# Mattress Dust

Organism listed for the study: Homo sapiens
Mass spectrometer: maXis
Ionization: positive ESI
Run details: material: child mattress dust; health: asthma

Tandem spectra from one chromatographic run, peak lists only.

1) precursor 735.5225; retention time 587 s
133.0863 (0.9)
735.5215 (100.0)

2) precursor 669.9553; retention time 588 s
133.0857 (100.0)
144.0742 (38.4)
166.0899 (59.9)
177.1118 (28.1)
283.2649 (48.6)
311.2935 (49.0)
333.1834 (30.6)

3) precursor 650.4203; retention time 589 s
133.0856 (4.8)
177.1118 (4.9)
188.1035 (3.1)
283.2628 (3.5)
333.1892 (2.9)
377.2162 (3.0)
647.3417 (4.2)
647.4702 (57.7)
648.4717 (44.6)
650.4207 (100.0)

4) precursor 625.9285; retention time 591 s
133.0858 (45.8)
144.0767 (34.7)
166.0871 (29.7)
177.1127 (55.3)
221.1379 (21.4)
283.2627 (100.0)
284.2657 (45.7)
311.2915 (26.4)
333.1858 (36.8)
421.2408 (23.2)

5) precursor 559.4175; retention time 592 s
557.3660 (2.4)
559.4176 (100.0)

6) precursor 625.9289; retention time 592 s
133.0851 (20.2)
144.0748 (17.9)
177.1119 (16.6)
283.2621 (100.0)
284.2677 (12.0)
311.2930 (14.9)
333.1894 (11.5)
421.2368 (7.8)

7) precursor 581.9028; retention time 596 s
133.0859 (100.0)
144.0746 (46.1)
166.0904 (37.4)
177.1120 (64.7)
188.1044 (32.7)
283.2631 (88.7)
377.2186 (31.1)
569.3105 (26.3)

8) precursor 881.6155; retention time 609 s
880.5940 (2.8)
881.6135 (100.0)

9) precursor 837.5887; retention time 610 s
133.0856 (2.0)
837.5900 (100.0)

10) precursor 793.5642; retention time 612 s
791.5456 (1.2)
793.5643 (100.0)

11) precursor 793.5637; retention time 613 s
177.1116 (2.8)
793.5649 (100.0)

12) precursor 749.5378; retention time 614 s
748.5163 (2.0)
749.5380 (100.0)
749.6530 (2.8)

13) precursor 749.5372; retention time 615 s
184.0750 (1.1)
749.5376 (100.0)

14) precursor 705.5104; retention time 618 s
184.0727 (1.6)
307.2603 (1.8)
309.2769 (4.4)
705.5106 (100.0)

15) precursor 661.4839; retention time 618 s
661.3574 (1.0)
661.4847 (100.0)

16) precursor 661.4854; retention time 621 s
659.4318 (5.1)
661.4843 (100.0)

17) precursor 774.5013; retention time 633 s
133.0872 (5.2)
144.0762 (6.7)
166.0925 (4.7)
177.1106 (7.6)
188.1027 (3.3)
210.1175 (4.2)
377.2141 (3.8)
419.2313 (3.9)
421.2364 (3.4)
774.5008 (100.0)

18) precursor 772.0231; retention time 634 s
133.0857 (45.2)
144.0770 (71.6)
166.0902 (100.0)
177.1133 (77.5)
184.0714 (33.0)
188.1015 (48.7)
221.1371 (24.3)
377.2138 (21.9)
769.6292 (22.3)

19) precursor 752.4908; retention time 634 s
133.0855 (5.4)
144.0756 (3.9)
166.0895 (4.1)
177.1137 (6.3)
188.1035 (3.4)
210.1159 (4.0)
221.1374 (3.8)
232.1282 (2.6)
377.2142 (5.4)
752.4881 (100.0)

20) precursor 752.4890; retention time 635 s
133.0856 (6.7)
144.0777 (5.3)
166.0896 (3.9)
177.1114 (5.9)
188.1025 (4.1)
210.1151 (2.1)
221.1352 (2.2)
333.1910 (2.3)
377.2119 (5.8)
752.4890 (100.0)

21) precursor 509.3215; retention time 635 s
133.0858 (84.0)
509.3232 (100.0)

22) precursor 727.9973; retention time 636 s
133.0859 (100.0)
144.0766 (75.8)
166.0889 (55.0)
177.1117 (60.2)
188.1027 (31.5)
210.1150 (23.4)
221.1387 (36.3)
333.1869 (46.0)
377.2145 (52.3)
479.2483 (22.0)

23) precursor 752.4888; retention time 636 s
133.0869 (4.3)
144.0776 (5.8)
166.0898 (12.5)
177.1097 (7.3)
749.5283 (3.7)
752.4877 (100.0)

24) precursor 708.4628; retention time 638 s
133.0859 (5.7)
144.0765 (6.1)
177.1127 (3.2)
221.1376 (2.4)
309.2789 (7.2)
311.2949 (3.1)
323.2570 (5.3)
377.2110 (2.5)
706.5958 (2.3)
708.4628 (100.0)

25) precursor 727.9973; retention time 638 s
133.0852 (100.0)
144.0750 (64.8)
166.0888 (47.8)
177.1113 (64.2)
188.1043 (71.8)
221.1394 (43.4)
311.2939 (58.6)
333.1878 (68.3)
377.2131 (60.4)

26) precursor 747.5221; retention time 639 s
312.2962 (5.3)
747.5226 (100.0)

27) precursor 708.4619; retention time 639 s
133.0860 (6.0)
144.0770 (3.6)
166.0901 (5.5)
177.1134 (5.7)
210.1144 (2.6)
309.2769 (8.5)
310.2823 (2.4)
311.2939 (4.2)
323.2597 (4.6)
708.4625 (100.0)

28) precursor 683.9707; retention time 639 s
133.0856 (85.8)
144.0764 (100.0)
166.0902 (56.6)
177.1123 (77.4)
188.1034 (48.5)
210.1151 (31.2)
221.1402 (43.9)
283.2610 (51.2)
333.1854 (33.7)
377.2183 (39.0)

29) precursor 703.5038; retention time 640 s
133.0853 (23.7)
144.0754 (13.6)
155.1023 (8.8)
166.0880 (7.5)
177.1107 (18.7)
184.0700 (9.1)
221.1382 (7.8)
309.2772 (13.1)
323.2594 (9.0)
703.4962 (100.0)

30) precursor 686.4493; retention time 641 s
133.0853 (4.8)
144.0769 (3.4)
166.0910 (2.3)
177.1129 (3.1)
188.1045 (1.4)
221.1353 (1.1)
333.1875 (1.9)
377.2148 (2.0)
421.2431 (1.3)
686.4500 (100.0)

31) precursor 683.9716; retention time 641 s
133.0858 (86.9)
144.0773 (77.8)
166.0909 (57.8)
177.1127 (100.0)
188.1026 (48.1)
221.1387 (54.0)
283.2628 (71.6)
311.2953 (47.2)
377.2141 (39.2)
421.2417 (30.9)

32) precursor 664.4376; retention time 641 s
133.0849 (3.9)
144.0757 (4.0)
166.0889 (3.7)
177.1118 (5.2)
188.1004 (2.6)
377.2111 (1.5)
421.2424 (1.9)
529.3709 (1.6)
661.4708 (2.0)
664.4367 (100.0)

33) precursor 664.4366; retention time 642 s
133.0860 (3.1)
144.0780 (2.9)
166.0897 (1.6)
177.1134 (3.6)
188.1011 (1.7)
333.1862 (1.3)
377.2154 (2.8)
421.2367 (1.6)
661.4706 (1.1)
664.4376 (100.0)

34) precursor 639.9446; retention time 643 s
133.0871 (85.0)
144.0767 (65.2)
166.0894 (61.6)
177.1126 (100.0)
188.1036 (52.2)
253.2161 (42.1)
281.2486 (54.9)
309.2790 (46.1)
311.2939 (32.9)
377.2118 (38.8)

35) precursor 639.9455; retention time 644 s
133.0853 (79.3)
144.0764 (100.0)
166.0890 (56.0)
177.1113 (97.1)
188.1010 (35.9)
221.1403 (30.3)
253.2151 (23.0)
333.1873 (32.2)
377.2170 (22.6)
421.2408 (26.3)

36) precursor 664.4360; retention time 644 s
133.0835 (5.9)
144.0760 (4.0)
166.0911 (2.8)
177.1140 (3.9)
188.1009 (2.8)
311.2941 (2.8)
377.2130 (3.1)
421.2365 (2.0)
661.4682 (2.4)
664.4375 (100.0)

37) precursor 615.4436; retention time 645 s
133.0862 (7.3)
144.0768 (6.6)
166.0879 (3.5)
177.1125 (8.8)
221.1389 (6.2)
289.1614 (3.4)
421.2334 (3.4)
613.3415 (3.7)
615.4424 (100.0)

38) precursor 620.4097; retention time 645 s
133.0860 (4.6)
144.0773 (2.8)
166.0891 (2.4)
177.1123 (3.0)
221.1372 (1.6)
283.2648 (1.6)
333.1896 (2.1)
377.2124 (3.0)
421.2360 (2.1)
620.4096 (100.0)

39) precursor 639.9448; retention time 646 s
133.0866 (100.0)
144.0755 (79.3)
166.0907 (56.1)
177.1124 (41.9)
188.1028 (43.0)
210.1135 (39.8)
255.2332 (46.7)
309.2752 (40.4)
377.2140 (34.2)
637.5486 (31.0)

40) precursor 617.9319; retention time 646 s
133.0858 (84.3)
144.0780 (42.4)
166.0880 (51.0)
177.1116 (70.8)
221.1373 (25.8)
283.2612 (22.5)
333.1821 (26.8)
377.2148 (35.3)
613.3375 (25.3)
615.4407 (100.0)

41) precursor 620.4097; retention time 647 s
117.0883 (1.7)
133.0847 (4.5)
144.0761 (4.7)
166.0911 (1.7)
177.1106 (3.0)
188.1012 (2.2)
221.1367 (1.7)
283.2605 (2.7)
377.2148 (2.7)
620.4093 (100.0)

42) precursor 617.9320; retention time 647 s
133.0862 (100.0)
144.0764 (45.6)
166.0884 (52.8)
177.1128 (86.9)
188.1027 (47.5)
221.1381 (38.3)
283.2635 (65.9)
377.2137 (45.9)
613.3344 (31.3)
615.4419 (51.6)

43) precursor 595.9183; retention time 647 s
133.0866 (95.8)
144.0762 (64.6)
166.0904 (59.0)
177.1129 (100.0)
188.1048 (29.1)
241.2134 (23.0)
243.1133 (22.7)
269.2500 (25.0)
333.1885 (25.8)
471.3329 (23.5)

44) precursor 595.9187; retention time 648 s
133.0846 (100.0)
144.0757 (70.1)
166.0881 (69.1)
177.1115 (65.0)
188.1022 (21.6)
255.2321 (35.7)
269.2487 (31.5)
333.1893 (23.1)
377.2167 (39.6)
421.2401 (21.3)

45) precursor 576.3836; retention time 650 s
133.0852 (4.3)
144.0773 (3.4)
166.0899 (2.1)
177.1120 (3.4)
221.1402 (1.6)
333.1870 (2.2)
377.2148 (2.6)
421.2381 (1.4)
569.3127 (1.6)
576.3838 (100.0)

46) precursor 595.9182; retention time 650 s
133.0861 (100.0)
144.0758 (84.5)
166.0912 (47.0)
177.1125 (49.2)
221.1375 (39.5)
255.2297 (91.7)
269.2478 (45.6)
283.2608 (35.1)
333.1908 (40.3)
569.3098 (33.4)

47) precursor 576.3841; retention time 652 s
133.0861 (3.9)
144.0769 (5.4)
177.1116 (4.7)
188.1039 (3.7)
333.1904 (1.9)
377.2115 (2.8)
507.2747 (1.7)
569.3120 (3.6)
570.3032 (1.6)
576.3831 (100.0)

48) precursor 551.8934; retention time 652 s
133.0860 (100.0)
144.0753 (70.0)
166.0899 (34.1)
177.1105 (81.5)
188.1021 (25.7)
221.1375 (26.2)
333.1882 (24.6)
377.2157 (42.9)
421.2392 (46.6)
525.2875 (25.3)

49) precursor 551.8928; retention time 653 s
133.0860 (100.0)
144.0758 (70.8)
166.0890 (48.7)
177.1114 (82.2)
188.1028 (32.6)
221.1373 (34.9)
333.1872 (38.4)
377.2146 (41.1)
421.2372 (20.5)
525.2872 (59.5)

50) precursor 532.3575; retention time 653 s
133.0838 (8.0)
144.0764 (3.5)
177.1107 (3.9)
210.1141 (3.5)
333.1946 (2.8)
377.2137 (2.8)
532.3569 (100.0)

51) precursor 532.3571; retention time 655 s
133.0854 (3.6)
144.0766 (2.9)
166.0882 (1.8)
177.1118 (3.9)
221.1378 (2.9)
377.2122 (3.1)
463.2507 (1.5)
525.2874 (3.0)
526.2908 (1.5)
532.3567 (100.0)

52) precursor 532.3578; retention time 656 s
115.9656 (6.8)
133.0867 (6.9)
142.9392 (4.3)
144.0740 (9.0)
166.0922 (4.8)
177.1131 (8.3)
333.1859 (4.7)
395.2232 (4.0)
419.2271 (4.0)
532.3566 (100.0)

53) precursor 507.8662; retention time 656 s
133.0860 (100.0)
144.0748 (57.1)
166.0885 (36.5)
177.1122 (95.2)
221.1396 (48.4)
377.2119 (72.4)
419.2250 (33.0)
437.2313 (37.4)
481.2599 (56.0)
482.2683 (33.0)

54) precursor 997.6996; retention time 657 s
133.0875 (6.1)
993.7419 (4.4)
994.7542 (4.2)
997.7000 (100.0)

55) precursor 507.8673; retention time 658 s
133.0840 (100.0)
144.0751 (35.0)
155.0992 (33.5)
177.1113 (86.4)
221.1375 (47.7)
377.2143 (44.2)
421.2361 (41.0)
481.2581 (53.8)

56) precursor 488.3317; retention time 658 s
133.0841 (7.3)
166.0891 (5.4)
177.1101 (6.2)
481.2618 (8.5)
488.3331 (100.0)

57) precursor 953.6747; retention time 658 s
177.1126 (2.9)
953.6761 (100.0)

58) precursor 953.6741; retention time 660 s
413.2674 (4.0)
953.6727 (100.0)

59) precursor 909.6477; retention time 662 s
177.1134 (2.0)
909.6499 (100.0)

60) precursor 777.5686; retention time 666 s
133.0861 (0.7)
184.0708 (0.7)
777.5693 (100.0)

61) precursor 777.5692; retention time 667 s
177.1104 (0.5)
777.5698 (100.0)

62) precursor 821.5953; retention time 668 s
821.5942 (100.0)

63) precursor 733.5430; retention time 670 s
733.5437 (100.0)

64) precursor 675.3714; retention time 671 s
295.2598 (4.4)
555.4210 (5.9)
675.3721 (100.0)

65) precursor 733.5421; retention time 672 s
731.5164 (4.6)
733.5425 (100.0)

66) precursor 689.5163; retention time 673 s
687.4950 (3.7)
689.5167 (100.0)

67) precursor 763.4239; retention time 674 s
761.5763 (4.4)
763.4247 (100.0)

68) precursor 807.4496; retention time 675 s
805.6036 (5.1)
807.4510 (100.0)

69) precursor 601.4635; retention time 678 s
599.4509 (19.5)
601.4646 (100.0)

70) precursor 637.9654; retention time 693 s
173.1517 (8.7)
255.2306 (33.0)
256.2345 (8.0)
281.2480 (15.8)
283.2629 (100.0)
284.2663 (20.8)
307.2657 (11.2)
309.2752 (10.8)

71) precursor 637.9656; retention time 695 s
255.2319 (9.7)
256.2347 (1.5)
269.2449 (1.3)
281.2454 (1.5)
282.2732 (1.3)
283.2633 (100.0)
284.2653 (13.5)
297.2809 (1.3)
309.2785 (1.4)
311.2941 (10.3)

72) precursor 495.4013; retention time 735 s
494.5643 (41.4)
495.4019 (100.0)
495.5674 (17.9)

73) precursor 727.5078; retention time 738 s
725.5540 (4.7)
727.5059 (100.0)

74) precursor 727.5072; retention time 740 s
173.1552 (7.6)
725.5222 (7.3)
727.5082 (100.0)

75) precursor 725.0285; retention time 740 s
115.1112 (40.7)
173.1539 (100.0)

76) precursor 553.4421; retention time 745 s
142.9387 (25.0)
264.2662 (5.7)
550.6269 (6.5)
551.4163 (5.4)
551.6375 (7.6)
553.4431 (100.0)

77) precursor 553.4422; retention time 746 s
142.9389 (12.6)
144.9381 (2.7)
511.2924 (2.6)
550.6267 (2.9)
551.4188 (2.3)
553.4429 (100.0)

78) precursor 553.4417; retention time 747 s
142.9379 (17.0)
550.6284 (3.1)
553.4424 (100.0)

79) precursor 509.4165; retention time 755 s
142.9387 (25.7)
509.4158 (100.0)

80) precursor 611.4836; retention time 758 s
283.2668 (2.8)
551.5005 (4.0)
609.5060 (6.9)
611.4847 (100.0)

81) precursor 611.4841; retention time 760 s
283.2629 (12.3)
551.5028 (6.3)
609.4752 (4.9)
611.4850 (100.0)

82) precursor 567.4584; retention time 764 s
567.4594 (100.0)

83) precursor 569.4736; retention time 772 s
567.4550 (9.6)
569.4725 (100.0)

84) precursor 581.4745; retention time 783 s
581.4744 (100.0)

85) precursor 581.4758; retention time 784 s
581.4757 (100.0)

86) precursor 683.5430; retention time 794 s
283.2648 (4.6)
284.2737 (3.6)
309.2705 (3.8)
311.2953 (6.6)
680.5544 (3.9)
683.5426 (100.0)

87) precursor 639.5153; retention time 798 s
124.0859 (2.0)
283.2628 (23.9)
284.2652 (5.9)
311.2943 (26.5)
312.2964 (7.8)
637.5180 (2.7)
639.5157 (100.0)

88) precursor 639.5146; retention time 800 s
283.2633 (26.9)
284.2665 (3.5)
311.2927 (19.4)
312.2971 (5.4)
636.5150 (3.8)
639.5146 (100.0)

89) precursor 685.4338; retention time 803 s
685.4330 (100.0)

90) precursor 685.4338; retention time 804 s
685.4342 (100.0)

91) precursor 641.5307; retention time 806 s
283.2604 (5.8)
284.2651 (3.2)
311.2918 (4.1)
639.5105 (3.8)
641.5320 (100.0)

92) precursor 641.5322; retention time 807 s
283.2630 (9.6)
284.2661 (2.6)
311.2945 (8.9)
638.6063 (3.6)
639.5168 (4.3)
641.5323 (100.0)

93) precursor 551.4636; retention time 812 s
548.6108 (5.3)
549.6176 (10.0)
551.4641 (100.0)

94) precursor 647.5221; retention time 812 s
255.2296 (4.3)
269.2417 (5.5)
283.2629 (10.4)
284.2678 (3.9)
311.2942 (11.7)
647.5207 (100.0)

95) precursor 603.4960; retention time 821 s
255.2325 (7.9)
269.2469 (14.4)
603.4960 (100.0)

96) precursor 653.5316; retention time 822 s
283.2645 (3.8)
651.5520 (3.8)
653.5320 (100.0)

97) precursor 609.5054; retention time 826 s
607.5264 (11.9)
609.5065 (100.0)

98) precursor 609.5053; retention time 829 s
607.5258 (7.2)
609.5055 (100.0)

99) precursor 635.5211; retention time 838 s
633.5410 (5.5)
635.5197 (100.0)

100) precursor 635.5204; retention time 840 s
311.2899 (2.6)
633.5423 (9.0)
635.5206 (100.0)

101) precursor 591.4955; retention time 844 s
591.4949 (100.0)

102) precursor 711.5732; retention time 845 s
709.5875 (6.3)
711.5742 (100.0)

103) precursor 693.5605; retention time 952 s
309.2747 (9.5)
311.2929 (21.1)
693.5620 (100.0)
